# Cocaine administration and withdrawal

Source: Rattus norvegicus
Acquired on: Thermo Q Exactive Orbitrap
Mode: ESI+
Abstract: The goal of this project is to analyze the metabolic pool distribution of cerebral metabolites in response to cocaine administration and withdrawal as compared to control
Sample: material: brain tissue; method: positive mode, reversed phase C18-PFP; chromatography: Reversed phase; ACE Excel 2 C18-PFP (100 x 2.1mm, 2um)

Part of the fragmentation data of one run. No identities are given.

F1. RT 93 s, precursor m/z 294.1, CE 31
++++ >60%: m/z 276.2

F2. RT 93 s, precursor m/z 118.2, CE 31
++++ >60%: m/z 72.1
+ <5%: m/z 100.1

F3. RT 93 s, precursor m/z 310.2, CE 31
++++ >60%: m/z 213.1
+++ 25-60%: m/z 195.0
++ 5-25%: m/z 126.0; 116.2
+ <5%: m/z 98.1

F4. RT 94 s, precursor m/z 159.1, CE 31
++++ >60%: m/z 100.1; 99.2
++ 5-25%: m/z 141.0; 117.1

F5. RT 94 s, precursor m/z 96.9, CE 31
++++ >60%: m/z 79.2; 69.1
+++ 25-60%: m/z 55.1
++ 5-25%: m/z 68.2
+ <5%: m/z 67.1

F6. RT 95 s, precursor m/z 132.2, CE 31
++++ >60%: m/z 86.1

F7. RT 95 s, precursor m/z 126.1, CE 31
++++ >60%: m/z 109.2

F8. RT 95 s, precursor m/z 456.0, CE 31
++++ >60%: m/z 438.2; 398.4; 392.5
+++ 25-60%: m/z 412.7
++ 5-25%: m/z 449.7; 443.9; 440.4; 430.9; 429.6; 416.9; 386.4; 355.3; 321.7; 311.1

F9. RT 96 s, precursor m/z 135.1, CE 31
++++ >60%: m/z 89.1

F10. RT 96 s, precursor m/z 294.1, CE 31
++++ >60%: m/z 276.1

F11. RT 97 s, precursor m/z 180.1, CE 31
++++ >60%: m/z 137.1
+++ 25-60%: m/z 180.2; 163.2; 162.2; 135.1; 134.1; 133.1
++ 5-25%: m/z 165.1; 161.1; 138.2; 110.1
+ <5%: m/z 152.0; 136.0; 132.1

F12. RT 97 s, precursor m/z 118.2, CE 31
++++ >60%: m/z 72.1

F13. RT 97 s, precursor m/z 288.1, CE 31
++++ >60%: m/z 270.2

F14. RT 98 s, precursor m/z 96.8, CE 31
++++ >60%: m/z 79.1; 69.2
+++ 25-60%: m/z 55.1
++ 5-25%: m/z 83.1; 67.2
+ <5%: m/z 97.2

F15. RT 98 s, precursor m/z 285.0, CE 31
++++ >60%: m/z 153.2

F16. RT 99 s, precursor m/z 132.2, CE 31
++++ >60%: m/z 86.1

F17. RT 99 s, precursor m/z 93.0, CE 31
++++ >60%: m/z 75.1
++ 5-25%: m/z 57.1

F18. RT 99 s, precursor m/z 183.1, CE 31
++++ >60%: m/z 155.1
++ 5-25%: m/z 156.1; 126.0
+ <5%: m/z 165.1; 135.2

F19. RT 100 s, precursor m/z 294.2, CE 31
++++ >60%: m/z 276.2

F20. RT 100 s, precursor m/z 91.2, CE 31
++++ >60%: m/z 73.2; 72.4
++ 5-25%: m/z 74.2; 59.3

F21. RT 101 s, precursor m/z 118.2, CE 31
++++ >60%: m/z 72.1

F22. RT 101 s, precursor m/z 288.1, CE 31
++++ >60%: m/z 270.1

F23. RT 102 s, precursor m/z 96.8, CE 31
++++ >60%: m/z 79.0; 69.1
+++ 25-60%: m/z 55.1

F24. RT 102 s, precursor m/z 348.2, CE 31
++++ >60%: m/z 331.0; 330.1
+++ 25-60%: m/z 313.0; 285.1
++ 5-25%: m/z 332.1; 329.3; 302.2; 267.1
+ <5%: m/z 286.1; 209.2

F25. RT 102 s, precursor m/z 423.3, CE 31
++++ >60%: m/z 235.0; 207.1
+++ 25-60%: m/z 136.1
++ 5-25%: m/z 405.4; 364.7; 280.2; 271.3; 236.1; 208.1; 156.2
+ <5%: m/z 381.7; 348.2; 337.9; 303.2

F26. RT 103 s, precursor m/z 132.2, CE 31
++++ >60%: m/z 86.2

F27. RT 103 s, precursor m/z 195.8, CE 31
++++ >60%: m/z 164.0
++ 5-25%: m/z 178.1; 177.1; 154.1; 151.1; 138.2; 133.1; 89.1
+ <5%: m/z 168.1; 167.1; 70.1

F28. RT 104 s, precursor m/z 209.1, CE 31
++++ >60%: m/z 192.1

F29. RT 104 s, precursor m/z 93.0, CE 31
++++ >60%: m/z 75.1
+ <5%: m/z 57.1

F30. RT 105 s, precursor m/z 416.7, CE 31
++++ >60%: m/z 209.1
++ 5-25%: m/z 192.0
+ <5%: m/z 400.1; 399.0; 287.0; 146.1

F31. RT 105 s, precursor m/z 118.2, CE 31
++++ >60%: m/z 72.1

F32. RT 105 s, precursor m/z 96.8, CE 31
++++ >60%: m/z 79.1
+++ 25-60%: m/z 69.2; 55.1
++ 5-25%: m/z 97.0; 88.4
+ <5%: m/z 81.2

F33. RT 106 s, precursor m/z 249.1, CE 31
++++ >60%: m/z 231.0
+++ 25-60%: m/z 144.1
++ 5-25%: m/z 207.1; 203.1; 161.0; 120.1

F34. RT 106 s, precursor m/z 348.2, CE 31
++++ >60%: m/z 330.1
+++ 25-60%: m/z 331.0
++ 5-25%: m/z 329.3; 313.1; 302.0; 285.0
+ <5%: m/z 209.1

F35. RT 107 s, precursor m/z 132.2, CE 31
++++ >60%: m/z 86.1

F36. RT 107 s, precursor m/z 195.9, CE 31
++++ >60%: m/z 163.9
+++ 25-60%: m/z 178.1; 154.1; 149.1
++ 5-25%: m/z 179.1; 177.0; 151.0; 138.2; 137.1; 133.1; 89.1; 70.1
+ <5%: m/z 150.1

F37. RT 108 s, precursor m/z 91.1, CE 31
++++ >60%: m/z 73.1; 72.2
++ 5-25%: m/z 74.4; 63.1; 61.0
+ <5%: m/z 59.4

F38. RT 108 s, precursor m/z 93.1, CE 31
++++ >60%: m/z 75.1
++ 5-25%: m/z 57.0

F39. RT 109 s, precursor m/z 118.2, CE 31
++++ >60%: m/z 72.1

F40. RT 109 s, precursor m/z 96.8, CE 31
++++ >60%: m/z 79.2; 69.1
+++ 25-60%: m/z 55.1
++ 5-25%: m/z 67.2

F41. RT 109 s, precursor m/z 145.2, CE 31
++++ >60%: m/z 127.1; 85.1
++ 5-25%: m/z 126.3; 103.2; 99.1; 86.2

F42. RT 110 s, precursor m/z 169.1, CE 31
++++ >60%: m/z 151.0
+++ 25-60%: m/z 141.1
++ 5-25%: m/z 152.1; 140.0; 137.0; 124.2; 123.1; 109.2; 107.2; 70.1
+ <5%: m/z 159.8; 125.1

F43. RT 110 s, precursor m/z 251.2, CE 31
++++ >60%: m/z 233.1; 191.1; 179.1
++ 5-25%: m/z 251.1; 234.1; 205.0; 192.2; 180.1; 162.1
+ <5%: m/z 178.2; 177.0

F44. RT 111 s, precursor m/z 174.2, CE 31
++++ >60%: m/z 128.3
++ 5-25%: m/z 127.1

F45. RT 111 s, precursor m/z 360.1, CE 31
++++ >60%: m/z 198.1

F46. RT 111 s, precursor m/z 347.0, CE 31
++++ >60%: m/z 174.3
+ <5%: m/z 128.2

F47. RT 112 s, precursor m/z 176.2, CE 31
++++ >60%: m/z 129.1
+++ 25-60%: m/z 128.2
++ 5-25%: m/z 127.1
+ <5%: m/z 158.2; 130.2

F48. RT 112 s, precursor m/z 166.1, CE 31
++++ >60%: m/z 120.2

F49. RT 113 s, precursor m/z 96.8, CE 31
++++ >60%: m/z 79.0; 55.3

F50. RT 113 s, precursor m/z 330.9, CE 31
++++ >60%: m/z 166.1
++ 5-25%: m/z 120.1

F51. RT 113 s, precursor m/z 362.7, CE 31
++++ >60%: m/z 344.1
+++ 25-60%: m/z 287.2
++ 5-25%: m/z 353.8; 352.7; 345.2; 330.0; 318.1; 316.0; 307.6; 285.4; 257.1; 198.0; 196.1; 166.1

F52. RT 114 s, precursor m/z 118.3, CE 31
++++ >60%: m/z 72.1

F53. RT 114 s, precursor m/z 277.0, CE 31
++++ >60%: m/z 147.1
+++ 25-60%: m/z 259.2
++ 5-25%: m/z 258.3; 232.1
+ <5%: m/z 235.3; 234.1; 231.0

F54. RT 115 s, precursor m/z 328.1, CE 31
++++ >60%: m/z 310.2

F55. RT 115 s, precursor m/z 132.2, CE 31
++++ >60%: m/z 86.2

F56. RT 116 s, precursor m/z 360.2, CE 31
++++ >60%: m/z 198.1
+ <5%: m/z 180.1; 124.1

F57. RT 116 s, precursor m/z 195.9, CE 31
++++ >60%: m/z 163.9
+++ 25-60%: m/z 177.1; 133.1; 89.2
++ 5-25%: m/z 178.0; 167.1; 151.2; 107.1; 70.2
+ <5%: m/z 179.1; 138.3; 134.1

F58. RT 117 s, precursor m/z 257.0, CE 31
++++ >60%: m/z 223.7
+++ 25-60%: m/z 193.3
++ 5-25%: m/z 239.0; 238.3; 210.3; 123.1
+ <5%: m/z 240.1; 202.0; 173.3; 164.8; 143.2

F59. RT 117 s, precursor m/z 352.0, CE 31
++++ >60%: m/z 223.0
++ 5-25%: m/z 340.5; 334.1; 332.6; 231.1; 195.0; 178.1
+ <5%: m/z 283.1; 199.2

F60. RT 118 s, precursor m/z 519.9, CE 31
++++ >60%: m/z 196.1
+++ 25-60%: m/z 358.0

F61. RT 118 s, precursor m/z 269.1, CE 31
++++ >60%: m/z 252.0
+++ 25-60%: m/z 223.1
++ 5-25%: m/z 206.0
+ <5%: m/z 253.1

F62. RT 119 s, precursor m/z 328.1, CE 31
++++ >60%: m/z 310.2

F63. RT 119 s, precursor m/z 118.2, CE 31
++++ >60%: m/z 72.1

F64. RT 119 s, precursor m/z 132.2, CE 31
++++ >60%: m/z 86.1

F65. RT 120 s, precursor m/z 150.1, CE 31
++++ >60%: m/z 132.9
++ 5-25%: m/z 121.0
+ <5%: m/z 131.0

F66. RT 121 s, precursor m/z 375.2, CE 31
++++ >60%: m/z 358.1; 340.1
++ 5-25%: m/z 357.2

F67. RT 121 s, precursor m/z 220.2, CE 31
++++ >60%: m/z 202.1
+++ 25-60%: m/z 184.2; 90.1
+ <5%: m/z 174.2; 116.0

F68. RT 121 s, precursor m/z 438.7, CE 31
++++ >60%: m/z 421.1; 420.1
+++ 25-60%: m/z 430.0; 423.2; 406.4; 373.4; 284.0; 276.1; 223.2; 196.1
++ 5-25%: m/z 392.1; 376.0; 363.1; 337.5

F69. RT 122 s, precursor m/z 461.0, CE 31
++++ >60%: m/z 242.1
+ <5%: m/z 443.2

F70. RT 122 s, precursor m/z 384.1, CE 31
++++ >60%: m/z 252.1
+ <5%: m/z 253.1

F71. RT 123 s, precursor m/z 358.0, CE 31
++++ >60%: m/z 196.0
+ <5%: m/z 340.1

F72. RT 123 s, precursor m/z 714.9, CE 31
++++ >60%: m/z 358.0
++ 5-25%: m/z 693.4; 642.0; 604.7; 520.2; 519.5
+ <5%: m/z 696.0; 668.6; 664.9; 612.5; 552.3

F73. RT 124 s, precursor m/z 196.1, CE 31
++++ >60%: m/z 154.1
+++ 25-60%: m/z 137.1
++ 5-25%: m/z 179.1; 163.9

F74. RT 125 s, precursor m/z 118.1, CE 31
++++ >60%: m/z 72.1

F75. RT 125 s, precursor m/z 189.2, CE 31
++++ >60%: m/z 143.1
+++ 25-60%: m/z 171.1
++ 5-25%: m/z 132.1

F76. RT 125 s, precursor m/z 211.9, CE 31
++++ >60%: m/z 194.0
++ 5-25%: m/z 193.3; 150.1
+ <5%: m/z 169.1; 149.1

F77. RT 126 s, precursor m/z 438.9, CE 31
++++ >60%: m/z 223.1
+++ 25-60%: m/z 152.1
++ 5-25%: m/z 224.1
+ <5%: m/z 135.2

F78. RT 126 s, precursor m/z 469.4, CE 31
++++ >60%: m/z 185.1; 157.2
++ 5-25%: m/z 453.9; 452.2; 451.4; 450.3; 448.0; 442.6; 423.2; 323.0; 256.1; 223.1; 186.1; 158.2

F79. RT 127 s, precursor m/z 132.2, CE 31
++++ >60%: m/z 86.2

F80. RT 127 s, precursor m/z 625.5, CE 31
++++ >60%: m/z 564.0; 503.5
+++ 25-60%: m/z 607.5
++ 5-25%: m/z 613.3; 604.6; 601.4; 579.6; 571.9; 559.3; 540.3; 532.2; 419.1; 275.2; 185.1

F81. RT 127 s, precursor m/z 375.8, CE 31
++++ >60%: m/z 185.1; 157.2
+++ 25-60%: m/z 358.1; 336.5; 252.8; 235.0; 207.2
++ 5-25%: m/z 364.6; 361.5; 340.2; 334.8; 280.2; 271.2; 156.4

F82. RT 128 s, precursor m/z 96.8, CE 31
++++ >60%: m/z 79.1; 69.0
+++ 25-60%: m/z 55.1
++ 5-25%: m/z 97.1; 67.2
+ <5%: m/z 81.7

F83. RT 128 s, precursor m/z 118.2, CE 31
++++ >60%: m/z 72.1

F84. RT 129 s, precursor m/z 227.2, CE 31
++++ >60%: m/z 209.2
+ <5%: m/z 100.1

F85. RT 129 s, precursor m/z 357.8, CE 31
++++ >60%: m/z 196.1
+++ 25-60%: m/z 340.1
++ 5-25%: m/z 349.3; 348.3; 341.2; 339.2; 326.1; 325.3; 323.4; 311.2; 298.1; 271.3; 270.3; 269.1

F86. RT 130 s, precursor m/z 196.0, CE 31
++++ >60%: m/z 163.9
+++ 25-60%: m/z 154.1
++ 5-25%: m/z 137.2; 70.1
+ <5%: m/z 179.1; 178.1

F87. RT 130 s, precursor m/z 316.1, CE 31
++++ >60%: m/z 270.1
++ 5-25%: m/z 271.1

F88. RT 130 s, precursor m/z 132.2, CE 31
++++ >60%: m/z 86.1

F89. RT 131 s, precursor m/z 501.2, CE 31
++++ >60%: m/z 372.1
++ 5-25%: m/z 483.2; 426.1; 355.1
+ <5%: m/z 441.1

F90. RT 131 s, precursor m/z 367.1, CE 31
++++ >60%: m/z 349.1
++ 5-25%: m/z 331.2; 229.1
+ <5%: m/z 271.1

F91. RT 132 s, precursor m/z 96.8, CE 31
++++ >60%: m/z 79.2; 69.2
+++ 25-60%: m/z 55.1
